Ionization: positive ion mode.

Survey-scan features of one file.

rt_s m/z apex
107 282.907 3.1e3
107 262.166 2.3e3
107 293.074 3.7e3
107 250.080 3.7e3
107 282.903 3.1e3
107 262.163 2.2e3
108 920.278 5.9e3
108 920.271 5.6e3
108 236.986 3.5e3
108 259.974 2.5e3
109 272.933 5.0e3
110 417.204 2.2e3
110 469.099 2.2e3
110 453.122 7.2e3
111 258.979 3.2e3
111 200.996 2.9e3
112 351.164 3.0e3
112 268.103 5.3e3
112 325.921 2.5e3
112 307.907 2.2e3
112 504.196 2.1e3
113 241.999 2.9e3
113 346.033 2.2e3
113 272.936 5.7e3
113 322.089 4.1e3
113 252.110 4.0e3
113 236.992 3.2e3
113 186.035 2.7e3
113 216.086 2.7e3
114 258.979 3.2e3
114 247.167 5.5e3
114 254.161 4.5e3
114 124.086 4.2e3
114 167.551 2.1e3
114 267.133 2.3e3
114 294.144 2.3e3
115 95.049 1.0e4
115 333.991 7.0e3
115 263.071 3.2e3
115 369.111 2.6e3
115 352.002 2.5e3
115 234.059 2.3e3
115 393.029 2.2e3
115 363.100 2.1e3
115 149.059 6.5e3
115 267.029 6.3e3
115 992.295 3.3e3
115 102.046 2.9e3
115 302.000 2.8e3
115 91.053 2.8e3
115 290.086 2.6e3
115 119.071 2.4e3
115 272.021 2.2e3
116 258.130 4.0e3
116 327.132 2.1e3
116 188.058 2.6e3
116 385.341 3.0e3
116 320.095 2.8e3
117 367.150 1.2e4
117 236.073 8.7e3
117 323.068 1.4e4
117 342.042 5.0e3
117 200.996 2.9e3
117 361.014 2.7e3
117 645.129 2.2e3
118 216.194 1.0e4
118 186.033 2.7e3
118 361.019 2.6e3
118 325.921 2.4e3
118 339.069 2.3e3
118 240.102 8.5e3
118 262.083 6.5e3
118 282.907 3.2e3
118 236.986 3.4e3
118 216.083 2.2e3
119 403.718 4.2e3
119 218.974 3.0e3
119 269.482 3.0e3
119 173.078 2.8e3
119 348.845 2.9e3
119 282.903 3.5e3
119 377.142 2.4e3
120 243.133 1.0e4
121 263.928 3.0e3
121 77.039 7.1e3
121 100.112 5.8e3
121 350.834 5.6e3
121 368.846 5.3e3
121 346.878 5.0e3
121 458.858 3.6e3
121 282.140 3.0e3
121 86.096 2.5e3
121 250.939 2.3e3
121 229.143 2.2e3
121 202.014 8.8e3
121 381.699 2.8e3
121 256.954 2.4e3
121 420.904 2.2e3
122 259.974 2.5e3
122 427.225 6.2e3
122 315.676 2.7e3
123 258.130 4.2e3
123 280.102 2.8e3
123 148.061 1.3e4
123 382.065 9.2e3
123 119.034 3.2e3
123 304.123 2.8e3
123 399.058 2.2e3
124 147.034 2.3e3
124 254.997 2.8e3
124 339.068 2.5e3
125 295.127 6.7e3
125 434.237 2.1e3
125 345.114 2.8e3
125 651.274 2.2e3
126 147.989 2.8e3
126 350.217 4.4e3
126 245.917 2.2e3
126 463.198 2.2e3
126 232.104 5.4e3
126 353.153 5.1e3
126 302.196 4.6e3
126 529.226 3.5e3
127 331.135 3.2e3
127 195.122 6.9e3
127 233.077 5.6e3
127 344.602 4.8e3
127 201.131 4.4e3
127 383.028 2.1e3
127 219.108 3.4e3
127 650.250 2.2e3
128 241.999 2.9e3
128 256.954 2.3e3
128 259.974 2.2e3
128 165.046 4.4e3
128 195.960 3.1e3
128 367.705 2.2e3
128 216.089 2.2e3
128 257.975 1.4e4
128 368.854 3.5e3
128 281.151 2.3e3
128 413.700 2.1e3
129 384.114 1.3e4
129 298.042 4.6e3
129 169.976 2.4e3
129 423.142 1.1e4
129 779.335 1.0e4
129 273.098 4.1e3
129 390.169 3.9e3
129 401.159 3.7e3
129 420.135 2.8e3
129 465.632 2.6e3
129 255.003 2.5e3
129 380.635 2.3e3
129 412.155 2.2e3
129 801.318 2.1e3
130 354.072 1.1e4
130 429.072 9.6e3
130 191.049 7.4e3
130 416.042 6.6e3
130 411.064 6.2e3
130 247.128 6.0e3
130 185.523 5.4e3
130 370.039 4.6e3
130 499.996 3.9e3
130 206.036 3.4e3
130 218.977 3.1e3
130 194.527 2.7e3
130 257.059 2.5e3
131 275.987 2.7e3
131 203.034 1.2e4
131 243.133 8.3e3
132 419.214 6.0e3
132 186.035 3.1e3
132 207.112 5.2e3
132 236.070 5.9e3
132 236.986 3.2e3
132 201.044 3.4e3
132 259.974 2.1e3
133 218.977 3.0e3
133 231.169 2.7e3
133 167.547 2.9e3
134 173.079 2.9e3
134 302.927 2.3e3
134 216.089 2.1e3
134 254.135 2.8e3
134 373.196 2.0e3
134 384.184 1.2e4
134 517.262 1.2e4
134 430.704 8.6e3
134 729.412 7.8e3
134 630.347 4.2e3
134 491.659 4.0e3
134 256.459 3.8e3
134 356.205 3.3e3
135 485.355 5.8e3
135 243.184 2.7e3
135 200.996 2.1e3
135 588.788 8.0e3
135 621.761 6.7e3
